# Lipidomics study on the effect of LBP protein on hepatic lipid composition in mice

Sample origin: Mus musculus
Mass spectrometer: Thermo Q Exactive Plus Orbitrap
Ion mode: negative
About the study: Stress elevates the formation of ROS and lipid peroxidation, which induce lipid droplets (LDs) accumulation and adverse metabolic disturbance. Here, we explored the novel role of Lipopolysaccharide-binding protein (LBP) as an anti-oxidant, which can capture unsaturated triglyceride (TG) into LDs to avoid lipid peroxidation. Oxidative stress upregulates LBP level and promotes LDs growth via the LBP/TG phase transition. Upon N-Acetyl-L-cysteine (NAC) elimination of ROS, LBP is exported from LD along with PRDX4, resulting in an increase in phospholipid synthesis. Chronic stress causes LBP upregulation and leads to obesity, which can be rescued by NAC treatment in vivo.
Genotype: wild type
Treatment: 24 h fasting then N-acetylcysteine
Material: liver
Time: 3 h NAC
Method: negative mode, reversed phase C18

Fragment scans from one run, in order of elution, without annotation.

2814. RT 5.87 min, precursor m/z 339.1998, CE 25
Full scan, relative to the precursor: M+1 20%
    [339.2000] 1.000
    [227.8597] 0.040
    [99.9249] 0.037
    [75.0072] 0.028
    [301.2033] 0.027
    [301.2432] 0.027
    [168.0541] 0.020
    [176.0054] 0.018
    [214.0093] 0.018
    [200.1873] 0.017

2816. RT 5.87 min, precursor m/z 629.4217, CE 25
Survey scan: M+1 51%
    [277.1221] 1.000
    [116.9038] 0.416
    [348.7791] 0.409
    [178.9141] 0.402
    [262.8834] 0.370
    [173.9876] 0.364
    [261.3223] 0.345
    [144.0659] 0.345
    [283.9806] 0.324

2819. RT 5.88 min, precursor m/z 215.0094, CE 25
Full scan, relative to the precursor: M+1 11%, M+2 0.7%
    [215.0094] 1.000
    [215.1272] 0.010
    [214.9604] 0.008
    [214.9702] 0.006
    [215.0578] 0.006
    [215.0480] 0.006

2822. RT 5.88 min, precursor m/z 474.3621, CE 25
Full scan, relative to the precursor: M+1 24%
    [474.3625] 1.000
    [429.1944] 0.012
    [229.2528] 0.012
    [301.2115] 0.008
    [159.8979] 0.007
    [78.0293] 0.007
    [305.7756] 0.007

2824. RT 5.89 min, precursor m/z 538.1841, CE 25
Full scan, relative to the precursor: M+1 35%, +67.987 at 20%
    [470.1975] 1.000
    [426.2083] 0.727
    [414.2077] 0.471
    [301.2200] 0.223
    [112.9848] 0.180
    [457.1896] 0.131
    [187.9416] 0.120
    [425.1990] 0.112
    [244.1425] 0.093
    [122.0610] 0.082

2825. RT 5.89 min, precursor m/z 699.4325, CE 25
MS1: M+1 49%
    [301.2295] 1.000
    [255.2327] 0.999
    [217.9088] 0.383
    [528.4385] 0.350
    [148.1702] 0.348
    [146.8678] 0.320

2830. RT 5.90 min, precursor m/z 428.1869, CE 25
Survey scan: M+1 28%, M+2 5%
    [383.1895] 1.000
    [115.9197] 0.737
    [99.9247] 0.610
    [144.9228] 0.316
    [116.9281] 0.143
    [301.2314] 0.093
    [100.9327] 0.055
    [291.8824] 0.048
    [340.2178] 0.044
    [325.6958] 0.036

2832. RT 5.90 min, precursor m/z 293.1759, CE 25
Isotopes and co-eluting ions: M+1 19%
    [293.1785] 1.000
    [236.1050] 0.949
    [221.1543] 0.697
    [220.1463] 0.181
    [193.1586] 0.078
    [249.1857] 0.039

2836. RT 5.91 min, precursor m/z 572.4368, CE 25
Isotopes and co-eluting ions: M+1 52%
    [572.4365] 1.000
    [301.2106] 0.055
    [326.2382] 0.023

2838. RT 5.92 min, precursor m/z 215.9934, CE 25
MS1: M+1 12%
    [215.9930] 1.000
    [144.0083] 0.023
    [157.8624] 0.016
    [125.8723] 0.013

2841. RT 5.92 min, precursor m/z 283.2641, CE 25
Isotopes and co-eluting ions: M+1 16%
    [283.2640] 1.000
    [265.1814] 0.006

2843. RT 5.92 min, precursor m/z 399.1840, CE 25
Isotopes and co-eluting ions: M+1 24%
    [399.1845] 1.000
    [115.9198] 0.122
    [194.9235] 0.050
    [367.1962] 0.048
    [148.9180] 0.034
    [301.2342] 0.029
    [301.2001] 0.025
    [116.9275] 0.020
    [144.9088] 0.017
    [99.1116] 0.013

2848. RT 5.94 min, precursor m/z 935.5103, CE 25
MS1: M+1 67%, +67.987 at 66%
    [329.2485] 1.000
    [867.5161] 0.911
    [327.2321] 0.873
    [226.7591] 0.268
    [283.2422] 0.177
    [301.2062] 0.165
    [301.2406] 0.126
    [112.9851] 0.107

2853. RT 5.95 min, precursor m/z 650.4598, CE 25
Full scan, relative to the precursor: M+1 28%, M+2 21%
    [650.4592] 1.000
    [366.1865] 0.485
    [283.2635] 0.065
    [99.9248] 0.062
    [242.9434] 0.033
    [301.2060] 0.022
    [366.2392] 0.017
    [174.9555] 0.015

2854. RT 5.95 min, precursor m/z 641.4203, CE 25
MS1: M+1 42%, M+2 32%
    [301.2324] 1.000
    [424.0689] 0.576
    [76.8432] 0.563
    [102.4840] 0.563
    [278.3987] 0.512
    [303.9196] 0.510

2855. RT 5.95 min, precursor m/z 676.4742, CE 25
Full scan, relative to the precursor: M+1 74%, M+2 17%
    [676.4747] 1.000
    [392.2017] 0.265
    [366.1870] 0.248
    [99.9248] 0.060
    [301.2088] 0.055
    [309.2787] 0.034
    [112.9847] 0.025
    [163.9187] 0.023
    [270.0032] 0.022
    [138.0703] 0.019

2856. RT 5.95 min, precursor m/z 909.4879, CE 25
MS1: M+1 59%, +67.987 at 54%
    [303.2330] 1.000
    [841.5013] 0.903
    [327.2333] 0.679
    [283.2433] 0.250
    [301.2371] 0.146
    [110.9371] 0.085
    [168.0577] 0.076
    [78.0682] 0.071
    [430.7277] 0.068

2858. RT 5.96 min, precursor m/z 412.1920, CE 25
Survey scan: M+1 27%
    [386.2135] 1.000
    [115.9197] 0.434
    [116.9278] 0.401
    [301.2086] 0.199
    [99.9246] 0.174
    [382.1819] 0.101
    [212.0447] 0.078

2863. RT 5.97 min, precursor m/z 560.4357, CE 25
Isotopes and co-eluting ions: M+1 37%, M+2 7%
    [560.4354] 1.000
    [140.1050] 0.010
    [301.2318] 0.008

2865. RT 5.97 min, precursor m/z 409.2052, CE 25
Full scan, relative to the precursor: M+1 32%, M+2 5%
    [409.2051] 1.000
    [116.9276] 0.203
    [99.9246] 0.061
    [115.9197] 0.052
    [397.2054] 0.027
    [365.2155] 0.020
    [379.1953] 0.016
    [405.1749] 0.010
    [301.2350] 0.009
    [100.9325] 0.008

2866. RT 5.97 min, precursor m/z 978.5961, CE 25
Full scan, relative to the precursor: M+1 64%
    [842.4998] 1.000
    [304.2377] 0.424
    [174.0848] 0.371
    [862.4307] 0.368
    [803.0034] 0.350
    [91.0195] 0.310
    [197.2311] 0.306
    [540.3870] 0.303
    [266.1689] 0.303
    [174.7845] 0.303

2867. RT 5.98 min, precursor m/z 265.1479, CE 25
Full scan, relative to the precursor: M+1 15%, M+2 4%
    [265.1477] 1.000
    [96.9590] 0.054

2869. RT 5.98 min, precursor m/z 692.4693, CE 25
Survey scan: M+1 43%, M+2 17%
    [409.2053] 1.000
    [383.1895] 0.965
    [116.9275] 0.159
    [229.0136] 0.065
    [99.9246] 0.056
    [301.2271] 0.042
    [115.9193] 0.039
    [150.1159] 0.035

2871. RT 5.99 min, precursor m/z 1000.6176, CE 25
    [84.0082] 1.000
    [80.9154] 0.250
    [115.9191] 0.192
    [369.2928] 0.188
    [431.0248] 0.175

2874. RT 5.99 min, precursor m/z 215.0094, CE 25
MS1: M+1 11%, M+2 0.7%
    [215.0094] 1.000
    [215.1278] 0.012
    [214.9597] 0.010

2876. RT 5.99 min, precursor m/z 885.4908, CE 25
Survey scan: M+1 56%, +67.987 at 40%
    [279.2328] 1.000
    [817.5032] 0.822
    [327.2328] 0.615
    [283.2426] 0.216
    [229.1961] 0.033

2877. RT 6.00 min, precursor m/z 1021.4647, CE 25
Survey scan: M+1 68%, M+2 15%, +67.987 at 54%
    [817.5038] 1.000
    [279.2329] 0.610
    [327.2333] 0.417
    [283.2426] 0.109
    [228.0317] 0.064
    [301.2104] 0.042
    [112.9844] 0.041
    [715.2859] 0.032

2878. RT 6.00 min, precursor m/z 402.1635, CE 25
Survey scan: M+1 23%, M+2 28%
    [402.1635] 1.000
    [366.1855] 0.185
    [301.2244] 0.060
    [99.9253] 0.056
    [118.8986] 0.053
    [110.9406] 0.046
    [264.0418] 0.038

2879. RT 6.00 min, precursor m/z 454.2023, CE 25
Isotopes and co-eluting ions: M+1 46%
    [409.2046] 1.000
    [99.9245] 0.809
    [115.9198] 0.716
    [301.2193] 0.622
    [144.9229] 0.370
    [144.9030] 0.161
    [289.3570] 0.153
    [211.1531] 0.149

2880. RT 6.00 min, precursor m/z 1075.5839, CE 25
    [115.9198] 1.000
    [158.9749] 0.488
    [301.2185] 0.077
    [229.2439] 0.062
    [342.9020] 0.053
    [259.1909] 0.049

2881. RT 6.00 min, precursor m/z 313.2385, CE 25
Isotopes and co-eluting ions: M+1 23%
    [75.0076] 1.000
    [313.2382] 0.823
    [255.2333] 0.333
    [301.2306] 0.251
    [285.2052] 0.073
    [84.0331] 0.063
    [230.1863] 0.056

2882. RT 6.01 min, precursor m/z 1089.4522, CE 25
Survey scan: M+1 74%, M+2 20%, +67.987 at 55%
    [817.5045] 1.000
    [279.2334] 0.324
    [327.2327] 0.287
    [112.9849] 0.104
    [283.2437] 0.083
    [575.4704] 0.056
    [472.1857] 0.052
    [190.8934] 0.044

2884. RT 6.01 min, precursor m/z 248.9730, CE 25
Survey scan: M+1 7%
    [248.9730] 1.000
    [112.9846] 0.038

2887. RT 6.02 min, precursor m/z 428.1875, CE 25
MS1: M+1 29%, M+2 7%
    [383.1894] 1.000
    [115.9198] 0.609
    [99.9248] 0.543
    [144.9226] 0.233
    [116.9279] 0.125
    [301.2132] 0.091
    [392.2051] 0.054
    [351.1922] 0.048
    [100.9329] 0.047
    [99.9657] 0.047

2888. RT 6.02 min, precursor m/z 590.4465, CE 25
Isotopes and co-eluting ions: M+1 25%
    [590.4469] 1.000
    [227.1286] 0.032
    [301.2382] 0.015
    [301.2042] 0.013
    [286.3256] 0.012
    [546.3930] 0.012
    [90.0985] 0.012
    [314.3242] 0.010
    [82.9627] 0.010
    [144.8972] 0.009

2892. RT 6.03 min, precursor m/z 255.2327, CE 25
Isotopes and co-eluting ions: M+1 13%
    [255.2325] 1.000
    [186.9287] 0.057

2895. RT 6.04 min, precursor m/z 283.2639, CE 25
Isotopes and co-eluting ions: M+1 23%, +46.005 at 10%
    [283.2639] 1.000
    [265.1812] 0.016

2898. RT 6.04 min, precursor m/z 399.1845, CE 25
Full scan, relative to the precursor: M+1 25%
    [399.1843] 1.000
    [115.9190] 0.120
    [301.2379] 0.101
    [367.1961] 0.077
    [83.9045] 0.056
    [151.9427] 0.053
    [228.7520] 0.053
    [243.9976] 0.045

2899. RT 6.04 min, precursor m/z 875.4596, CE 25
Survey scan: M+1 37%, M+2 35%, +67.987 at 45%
    [279.2317] 1.000
    [817.5078] 0.748
    [327.2325] 0.625
    [301.2054] 0.302
    [283.2437] 0.223
    [875.4675] 0.203
    [781.9485] 0.165
    [519.4597] 0.160
    [544.9274] 0.154
    [472.4658] 0.150

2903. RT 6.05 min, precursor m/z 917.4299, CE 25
    [301.2231] 1.000
    [609.4075] 0.686
    [608.4074] 0.559
    [699.4359] 0.484
    [277.1812] 0.479
    [278.1837] 0.422
    [899.5245] 0.370
    [390.2360] 0.296
    [698.4421] 0.295
    [205.1588] 0.263

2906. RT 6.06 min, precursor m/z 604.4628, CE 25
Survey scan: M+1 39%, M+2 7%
    [604.4617] 1.000
    [350.2369] 0.033
    [151.1108] 0.011
    [392.2492] 0.008

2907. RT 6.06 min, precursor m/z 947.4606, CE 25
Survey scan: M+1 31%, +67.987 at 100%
    [328.9948] 1.000
    [310.9837] 0.266
    [301.2328] 0.174
    [254.9587] 0.101
    [491.3720] 0.093
    [424.3870] 0.088
    [909.9368] 0.083
    [180.9229] 0.081
    [149.0364] 0.076

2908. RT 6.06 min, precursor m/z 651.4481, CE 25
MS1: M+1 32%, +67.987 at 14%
    [255.2333] 1.000
    [367.1883] 0.569
    [404.7762] 0.501
    [283.1968] 0.500
    [301.2292] 0.481

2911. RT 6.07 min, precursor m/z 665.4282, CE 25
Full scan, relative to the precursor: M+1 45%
    [255.2333] 1.000
    [226.7446] 0.562
    [301.2361] 0.351
    [318.6539] 0.346
    [240.1309] 0.317
    [110.9383] 0.296
    [109.9141] 0.276

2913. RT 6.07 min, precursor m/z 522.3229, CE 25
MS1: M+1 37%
    [228.6170] 1.000
    [78.3844] 0.722

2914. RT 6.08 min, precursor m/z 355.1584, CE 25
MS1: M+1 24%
    [355.1579] 1.000
    [116.9274] 0.246
    [115.9200] 0.097
    [301.2185] 0.081
    [99.9243] 0.067
    [314.9719] 0.050
    [131.9224] 0.048
    [258.2963] 0.047

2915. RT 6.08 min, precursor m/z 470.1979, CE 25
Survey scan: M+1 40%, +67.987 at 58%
    [414.2061] 1.000
    [457.1897] 0.635
    [94.1111] 0.488
    [354.9890] 0.457
    [144.9231] 0.440

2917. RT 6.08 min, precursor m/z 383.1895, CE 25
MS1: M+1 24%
    [383.1894] 1.000
    [116.9275] 0.166
    [99.9246] 0.053
    [115.9198] 0.041
    [371.1890] 0.034
    [339.1975] 0.019
    [353.1790] 0.017
    [117.9351] 0.009
    [227.9433] 0.008
    [100.9323] 0.007

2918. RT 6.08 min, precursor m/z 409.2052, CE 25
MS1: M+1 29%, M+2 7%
    [409.2051] 1.000
    [116.9276] 0.211
    [99.9245] 0.068
    [115.9191] 0.056
    [301.2204] 0.045
    [406.7610] 0.022
    [397.2056] 0.021
    [226.1969] 0.019
    [136.9403] 0.018
    [149.9413] 0.018

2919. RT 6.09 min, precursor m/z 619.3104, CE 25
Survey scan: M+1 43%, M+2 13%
    [158.9746] 1.000
    [115.9196] 0.976
    [301.2395] 0.153
    [100.9328] 0.072

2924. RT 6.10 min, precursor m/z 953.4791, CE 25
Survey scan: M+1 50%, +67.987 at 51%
    [817.5034] 1.000
    [279.2323] 0.586
    [303.2326] 0.569
    [327.2321] 0.369
    [915.5935] 0.102
    [917.5994] 0.089
    [283.2433] 0.085
    [229.8864] 0.049
    [110.9430] 0.048
    [795.3970] 0.046

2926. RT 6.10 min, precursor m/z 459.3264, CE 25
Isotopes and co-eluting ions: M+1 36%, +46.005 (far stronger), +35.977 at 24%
    [459.3271] 1.000
    [427.1545] 0.016
    [174.9530] 0.007
    [248.7618] 0.007
    [153.8949] 0.006

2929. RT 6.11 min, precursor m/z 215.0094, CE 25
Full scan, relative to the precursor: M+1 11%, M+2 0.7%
    [215.0093] 1.000
    [215.1278] 0.010
    [215.0584] 0.008
    [214.9609] 0.006
    [215.0482] 0.006

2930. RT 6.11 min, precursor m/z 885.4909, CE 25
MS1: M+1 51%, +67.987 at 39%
    [817.5027] 1.000
    [303.2327] 0.873
    [279.2330] 0.754
    [327.2327] 0.401
    [283.2433] 0.122
    [301.2262] 0.073
    [152.9946] 0.061
    [259.2422] 0.058

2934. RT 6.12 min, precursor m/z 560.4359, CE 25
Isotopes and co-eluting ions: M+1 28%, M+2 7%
    [560.4357] 1.000
    [229.0102] 0.022
    [538.7032] 0.021
    [144.9003] 0.021
    [125.0141] 0.020
    [110.9344] 0.016
    [422.3399] 0.016
    [343.8611] 0.015

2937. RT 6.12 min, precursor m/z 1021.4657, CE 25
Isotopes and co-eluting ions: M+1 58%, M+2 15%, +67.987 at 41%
    [817.5027] 1.000
    [303.2324] 0.434
    [279.2332] 0.314
    [327.2327] 0.184
    [874.1534] 0.095
    [112.9848] 0.081
    [447.4119] 0.069
    [265.1652] 0.069
    [119.9571] 0.068
    [449.5211] 0.063

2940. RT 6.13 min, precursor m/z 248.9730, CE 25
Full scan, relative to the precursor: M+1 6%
    [248.9730] 1.000
    [112.9847] 0.032
    [154.9729] 0.008

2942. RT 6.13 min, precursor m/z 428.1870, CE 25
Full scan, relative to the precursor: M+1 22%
    [383.1891] 1.000
    [115.9197] 0.708
    [99.9249] 0.683
    [144.9220] 0.325
    [110.9418] 0.146
    [230.0527] 0.146
    [180.1787] 0.121
    [333.1642] 0.117
    [194.0918] 0.108
    [246.2756] 0.103

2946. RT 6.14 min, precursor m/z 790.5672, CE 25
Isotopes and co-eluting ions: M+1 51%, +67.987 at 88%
    [790.5667] 1.000
    [301.2273] 0.047
    [227.9237] 0.046
    [227.9016] 0.043
    [536.0932] 0.028
    [750.0084] 0.028
    [186.8431] 0.027
    [152.8930] 0.026
    [82.1169] 0.025
    [78.9153] 0.023

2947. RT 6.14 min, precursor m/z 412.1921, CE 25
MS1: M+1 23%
    [386.2132] 1.000
    [116.9277] 0.496
    [115.9194] 0.336
    [301.2355] 0.219
    [99.9245] 0.204
    [412.1919] 0.175
    [368.2034] 0.152
    [331.9706] 0.126
    [301.1995] 0.119
    [110.9435] 0.111

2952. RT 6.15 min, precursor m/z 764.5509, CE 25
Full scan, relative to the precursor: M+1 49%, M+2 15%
    [764.5501] 1.000
    [84.9492] 0.036
    [191.1314] 0.012
    [84.9557] 0.006

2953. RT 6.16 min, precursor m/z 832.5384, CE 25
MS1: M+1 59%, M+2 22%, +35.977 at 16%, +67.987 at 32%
    [764.5508] 1.000
    [84.9493] 0.035

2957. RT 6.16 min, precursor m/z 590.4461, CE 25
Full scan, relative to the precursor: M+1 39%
    [590.4465] 1.000
    [301.2327] 0.059
    [162.0224] 0.045
    [301.1994] 0.042
    [388.0595] 0.041
    [441.1364] 0.039
    [465.8746] 0.038
    [116.1146] 0.031

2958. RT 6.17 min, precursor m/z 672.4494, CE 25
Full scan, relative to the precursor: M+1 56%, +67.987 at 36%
    [604.4620] 1.000
    [301.2250] 0.224
    [93.8421] 0.078
    [609.5447] 0.075
    [76.4811] 0.062

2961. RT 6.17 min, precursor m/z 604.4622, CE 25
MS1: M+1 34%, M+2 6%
    [604.4619] 1.000
    [350.2367] 0.033
    [151.1111] 0.011
    [392.2464] 0.008
    [301.2259] 0.005

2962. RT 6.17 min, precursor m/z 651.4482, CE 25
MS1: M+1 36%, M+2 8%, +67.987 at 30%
    [255.2327] 1.000
    [301.2110] 0.550
    [230.0992] 0.505
    [220.8308] 0.401
    [344.6951] 0.398
    [136.0044] 0.394
    [350.9475] 0.364
    [285.0653] 0.360

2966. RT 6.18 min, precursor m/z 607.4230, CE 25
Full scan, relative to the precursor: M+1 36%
    [301.2065] 1.000
    [173.2029] 0.776
    [529.6398] 0.728
    [599.8848] 0.724
    [130.0062] 0.711
    [98.1203] 0.698
    [231.8856] 0.678

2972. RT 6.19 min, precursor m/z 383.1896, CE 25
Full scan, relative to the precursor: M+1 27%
    [383.1894] 1.000
    [116.9277] 0.186
    [99.9246] 0.059
    [115.9193] 0.038
    [371.1898] 0.037
    [353.1802] 0.018
    [144.8923] 0.017
    [339.1980] 0.011
    [209.2346] 0.010

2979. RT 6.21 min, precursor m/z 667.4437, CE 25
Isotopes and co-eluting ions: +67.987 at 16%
    [301.2309] 1.000
    [255.2321] 0.838
    [247.0069] 0.287
    [294.2450] 0.287
    [612.4910] 0.270
    [110.9349] 0.265
    [195.7954] 0.254

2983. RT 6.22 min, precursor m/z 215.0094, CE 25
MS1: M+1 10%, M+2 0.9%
    [215.0092] 1.000
    [215.1278] 0.009
    [214.9604] 0.008
    [215.0579] 0.006
    [215.0481] 0.005

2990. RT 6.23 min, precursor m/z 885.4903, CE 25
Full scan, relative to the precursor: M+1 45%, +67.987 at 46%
    [817.5043] 1.000
    [303.2324] 0.894
    [279.2338] 0.756
    [327.2333] 0.351
    [301.2251] 0.210
    [193.9722] 0.121
    [110.9406] 0.117
    [443.1383] 0.117
    [422.8885] 0.112
    [774.2432] 0.104

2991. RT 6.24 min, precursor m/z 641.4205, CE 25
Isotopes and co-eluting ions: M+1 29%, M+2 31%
    [301.2349] 1.000
    [89.0201] 0.407
    [283.1116] 0.406
    [624.8226] 0.376
    [624.6948] 0.318

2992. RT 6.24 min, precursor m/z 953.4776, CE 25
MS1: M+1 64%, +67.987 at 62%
    [817.5063] 1.000
    [303.2331] 0.415
    [279.2326] 0.413
    [327.2321] 0.300
    [392.4355] 0.239
    [443.4416] 0.214
    [915.7996] 0.196
    [691.2730] 0.193

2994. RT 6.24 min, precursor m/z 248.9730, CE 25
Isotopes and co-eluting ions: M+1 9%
    [248.9728] 1.000
    [112.9846] 0.039
    [154.9729] 0.007

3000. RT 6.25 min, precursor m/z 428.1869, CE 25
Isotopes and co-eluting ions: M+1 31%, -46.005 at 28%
    [99.9250] 1.000
    [115.9200] 0.771
    [383.1904] 0.758
    [301.2132] 0.360
    [144.9230] 0.269
    [387.1032] 0.206
    [262.9653] 0.190
    [116.9271] 0.188

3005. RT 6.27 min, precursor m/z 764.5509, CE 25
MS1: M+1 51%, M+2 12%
    [764.5508] 1.000
    [84.9491] 0.034
    [191.1333] 0.010
    [301.2296] 0.008
    [744.7682] 0.005
    [585.4353] 0.005
    [353.0462] 0.005

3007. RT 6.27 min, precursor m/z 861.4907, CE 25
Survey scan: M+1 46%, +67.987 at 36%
    [279.2328] 1.000
    [303.2327] 0.979
    [793.5033] 0.889
    [301.2318] 0.064
    [259.2440] 0.047
    [152.9957] 0.037

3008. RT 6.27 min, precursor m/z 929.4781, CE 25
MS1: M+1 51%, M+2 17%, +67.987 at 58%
    [793.5024] 1.000
    [279.2326] 0.958
    [303.2328] 0.882
    [259.2428] 0.073
    [229.2432] 0.069
    [389.8734] 0.043
    [435.3896] 0.042
    [164.8400] 0.041
    [81.0382] 0.040

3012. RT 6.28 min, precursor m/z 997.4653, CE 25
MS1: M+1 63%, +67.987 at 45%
    [793.5026] 1.000
    [303.2333] 0.657
    [279.2337] 0.584
    [328.9956] 0.108
    [962.1063] 0.089
    [313.1975] 0.063

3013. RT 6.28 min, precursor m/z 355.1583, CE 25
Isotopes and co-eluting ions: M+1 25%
    [355.1576] 1.000
    [116.9275] 0.226
    [227.9178] 0.120
    [99.9246] 0.097
    [242.1605] 0.057

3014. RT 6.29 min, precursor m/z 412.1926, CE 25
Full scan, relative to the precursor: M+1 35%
    [386.2140] 1.000
    [116.9274] 0.409
    [115.9194] 0.386
    [366.1877] 0.175
    [412.1901] 0.166
    [289.3333] 0.131
    [254.2508] 0.130
    [92.1267] 0.119

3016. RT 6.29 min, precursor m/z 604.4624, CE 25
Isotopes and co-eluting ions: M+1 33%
    [604.4622] 1.000
    [350.2373] 0.035
    [151.1104] 0.011
    [392.2488] 0.010
    [301.2318] 0.010

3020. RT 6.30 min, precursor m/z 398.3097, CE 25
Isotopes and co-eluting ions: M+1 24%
    [301.2386] 1.000
    [99.9245] 0.690
    [301.2046] 0.651
    [320.3605] 0.569
    [147.9755] 0.462
    [253.0093] 0.460
    [108.8991] 0.405

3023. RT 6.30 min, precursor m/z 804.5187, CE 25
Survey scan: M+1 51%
    [804.5230] 1.000
    [281.2497] 0.962
    [343.2285] 0.377
    [301.2126] 0.372
    [327.2321] 0.279
    [744.5520] 0.238
    [186.9659] 0.195
    [91.0720] 0.191
    [441.7023] 0.182
    [365.1664] 0.170

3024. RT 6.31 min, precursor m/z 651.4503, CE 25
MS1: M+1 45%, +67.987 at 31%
    [301.2190] 1.000
    [255.2333] 0.473
    [305.8736] 0.272
    [280.1003] 0.254

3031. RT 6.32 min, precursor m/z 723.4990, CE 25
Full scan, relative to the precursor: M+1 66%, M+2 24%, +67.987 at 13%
    [115.9197] 1.000
    [158.9747] 0.916
    [226.7546] 0.208
    [301.2263] 0.129
    [100.9327] 0.091
    [258.3250] 0.082
    [197.2340] 0.078
    [569.0637] 0.068
    [278.9921] 0.064
    [441.5378] 0.061

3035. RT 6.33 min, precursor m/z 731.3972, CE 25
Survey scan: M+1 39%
    [115.9196] 1.000
    [158.9747] 0.648
    [112.9845] 0.183
    [301.2273] 0.115
    [585.2605] 0.102
    [343.2721] 0.102
    [486.8047] 0.096
    [682.3272] 0.096
    [447.0151] 0.095

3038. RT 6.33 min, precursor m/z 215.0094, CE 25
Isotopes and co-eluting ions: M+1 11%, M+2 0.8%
    [215.0093] 1.000
    [215.1272] 0.010
    [215.0576] 0.007
    [214.9598] 0.007
    [215.0482] 0.006

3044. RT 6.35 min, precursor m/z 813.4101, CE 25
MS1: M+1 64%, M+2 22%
    [115.9198] 1.000
    [158.9746] 0.725
    [301.2151] 0.293
    [246.9606] 0.116
    [768.1295] 0.109
    [150.0615] 0.106
    [216.8571] 0.103
    [118.1060] 0.098

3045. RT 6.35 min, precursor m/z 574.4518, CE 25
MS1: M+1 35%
    [574.4514] 1.000
    [301.2307] 0.006

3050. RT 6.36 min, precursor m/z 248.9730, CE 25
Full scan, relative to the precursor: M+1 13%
    [248.9729] 1.000
    [112.9845] 0.040
    [154.9729] 0.008

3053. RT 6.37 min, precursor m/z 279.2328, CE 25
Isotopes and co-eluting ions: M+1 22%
    [279.2327] 1.000
    [243.0613] 0.020

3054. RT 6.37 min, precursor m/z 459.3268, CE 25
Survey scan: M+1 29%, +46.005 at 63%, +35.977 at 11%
    [459.3269] 1.000
    [301.2432] 0.019
    [301.2039] 0.015
    [420.5013] 0.009
    [281.1189] 0.008
    [177.7809] 0.008

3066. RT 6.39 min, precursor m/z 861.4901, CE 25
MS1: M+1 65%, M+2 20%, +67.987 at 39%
    [793.5007] 1.000
    [279.2325] 0.976
    [303.2331] 0.863
    [301.2100] 0.184
    [281.2485] 0.157
    [301.2448] 0.153
    [657.1212] 0.090
    [517.0270] 0.083
    [100.0599] 0.066

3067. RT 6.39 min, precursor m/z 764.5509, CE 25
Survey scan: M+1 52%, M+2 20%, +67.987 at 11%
    [764.5511] 1.000
    [227.7465] 0.070
    [327.2353] 0.041
    [625.5550] 0.039
    [158.9745] 0.037
    [289.0547] 0.036
    [255.2334] 0.033

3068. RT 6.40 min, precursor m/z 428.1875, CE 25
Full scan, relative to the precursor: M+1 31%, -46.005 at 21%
    [383.1889] 1.000
    [99.9247] 0.977
    [115.9197] 0.734
    [301.2137] 0.500
    [308.9525] 0.329
    [144.9217] 0.274
    [336.8362] 0.269
    [208.9920] 0.234

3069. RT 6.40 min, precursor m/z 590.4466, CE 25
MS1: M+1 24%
    [590.4471] 1.000
    [375.3283] 0.048
    [119.0036] 0.045
    [235.1765] 0.043
    [571.9332] 0.042
    [89.0269] 0.040

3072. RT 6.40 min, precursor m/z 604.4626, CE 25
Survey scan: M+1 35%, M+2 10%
    [604.4631] 1.000
    [301.2166] 0.044
    [228.0676] 0.043
    [350.2364] 0.033
    [580.2770] 0.026
    [110.9349] 0.024
    [398.7891] 0.023

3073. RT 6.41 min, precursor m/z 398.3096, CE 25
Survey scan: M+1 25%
    [226.9066] 1.000
    [99.9247] 0.888
    [301.2354] 0.447
    [116.9283] 0.345
    [301.2025] 0.339
    [368.0317] 0.318

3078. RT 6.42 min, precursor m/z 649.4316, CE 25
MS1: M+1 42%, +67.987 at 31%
    [227.1867] 1.000
    [255.2331] 0.742
    [301.2145] 0.652
    [168.0399] 0.478
    [598.1230] 0.410
    [321.0460] 0.368

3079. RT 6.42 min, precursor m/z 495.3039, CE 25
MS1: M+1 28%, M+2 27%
    [459.3279] 1.000
    [301.2299] 0.811
    [164.8012] 0.315
    [110.9312] 0.306

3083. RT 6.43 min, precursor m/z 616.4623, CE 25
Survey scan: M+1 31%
    [616.4626] 1.000
    [350.2372] 0.918
    [350.1886] 0.044
    [228.2483] 0.041
    [301.2316] 0.034

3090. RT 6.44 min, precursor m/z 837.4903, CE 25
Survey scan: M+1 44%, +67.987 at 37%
    [279.2330] 1.000
    [769.5035] 0.441
    [301.2163] 0.033

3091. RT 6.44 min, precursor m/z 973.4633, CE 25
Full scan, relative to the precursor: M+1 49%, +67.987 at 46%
    [279.2327] 1.000
    [769.5042] 0.838
    [905.5125] 0.338
    [301.2287] 0.088
    [788.5146] 0.070
    [303.2351] 0.070
    [922.4766] 0.063
    [422.9359] 0.060

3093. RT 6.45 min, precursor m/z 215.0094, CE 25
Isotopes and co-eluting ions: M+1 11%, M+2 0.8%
    [215.0092] 1.000
    [215.1276] 0.011
    [215.0589] 0.007
    [214.9610] 0.007
    [215.0479] 0.006
    [214.9701] 0.005

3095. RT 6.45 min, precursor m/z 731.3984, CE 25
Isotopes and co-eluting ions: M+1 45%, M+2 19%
    [115.9196] 1.000
    [158.9747] 0.893
    [100.9327] 0.090

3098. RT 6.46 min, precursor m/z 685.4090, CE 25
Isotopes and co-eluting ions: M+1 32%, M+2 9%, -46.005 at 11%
    [112.9845] 1.000
    [226.7594] 0.036

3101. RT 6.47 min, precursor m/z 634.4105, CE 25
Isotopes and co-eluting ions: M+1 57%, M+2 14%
    [277.1223] 1.000
    [278.1264] 0.856
    [110.9323] 0.375
    [271.9987] 0.333
    [158.8266] 0.314

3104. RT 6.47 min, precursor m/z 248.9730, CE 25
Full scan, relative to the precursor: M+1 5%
    [248.9729] 1.000
    [112.9846] 0.035
    [154.9723] 0.008

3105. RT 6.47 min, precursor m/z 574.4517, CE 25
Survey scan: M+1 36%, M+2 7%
    [574.4514] 1.000
    [226.5834] 0.018
    [143.6088] 0.014
    [301.2243] 0.013
    [256.9581] 0.006

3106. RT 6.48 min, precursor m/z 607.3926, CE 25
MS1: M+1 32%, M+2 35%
    [277.1227] 1.000
    [607.3878] 0.135
    [146.0811] 0.073
    [370.3160] 0.064
    [217.1191] 0.060
    [259.1122] 0.039
    [106.9701] 0.033
    [82.0275] 0.030
    [118.1458] 0.030

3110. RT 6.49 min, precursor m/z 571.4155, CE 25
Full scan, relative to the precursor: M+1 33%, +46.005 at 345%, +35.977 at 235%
    [277.1226] 1.000
    [311.2953] 0.794
    [259.1121] 0.267
    [130.0322] 0.210
    [128.0709] 0.144
    [146.0815] 0.140
    [217.1188] 0.088
    [571.4163] 0.053
    [370.3146] 0.050
    [199.1081] 0.047

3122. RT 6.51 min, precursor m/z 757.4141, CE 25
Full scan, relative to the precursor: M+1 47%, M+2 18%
    [115.9197] 1.000
    [158.9746] 0.898
    [100.9325] 0.070

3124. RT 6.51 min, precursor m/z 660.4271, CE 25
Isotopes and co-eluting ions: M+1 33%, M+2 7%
    [121.8387] 1.000
    [197.3306] 0.982
    [195.7339] 0.957
    [176.8038] 0.945
    [78.6670] 0.935
    [180.5247] 0.921
    [400.4620] 0.919

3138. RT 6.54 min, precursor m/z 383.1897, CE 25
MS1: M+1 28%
    [383.1894] 1.000
    [116.9271] 0.235
    [301.2215] 0.087
    [99.9246] 0.086
    [115.9194] 0.053
    [99.9488] 0.045
    [279.8947] 0.039
    [111.0064] 0.039
    [183.1937] 0.037
    [142.0566] 0.035

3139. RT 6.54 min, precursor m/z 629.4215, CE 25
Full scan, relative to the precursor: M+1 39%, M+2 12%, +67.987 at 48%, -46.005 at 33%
    [277.1223] 1.000
    [323.2960] 0.228
    [146.0813] 0.145
    [301.2330] 0.139
    [382.3120] 0.092
    [217.1194] 0.082
    [130.0325] 0.068
    [259.1113] 0.057
    [301.1980] 0.053
    [322.3065] 0.053

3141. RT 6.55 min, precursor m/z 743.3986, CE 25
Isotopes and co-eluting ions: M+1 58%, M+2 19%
    [115.9197] 1.000
    [158.9746] 0.896
    [100.9322] 0.062
    [301.2089] 0.047
    [301.2439] 0.035

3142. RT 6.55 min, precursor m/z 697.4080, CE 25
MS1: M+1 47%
    [112.9845] 1.000
    [301.2274] 0.082
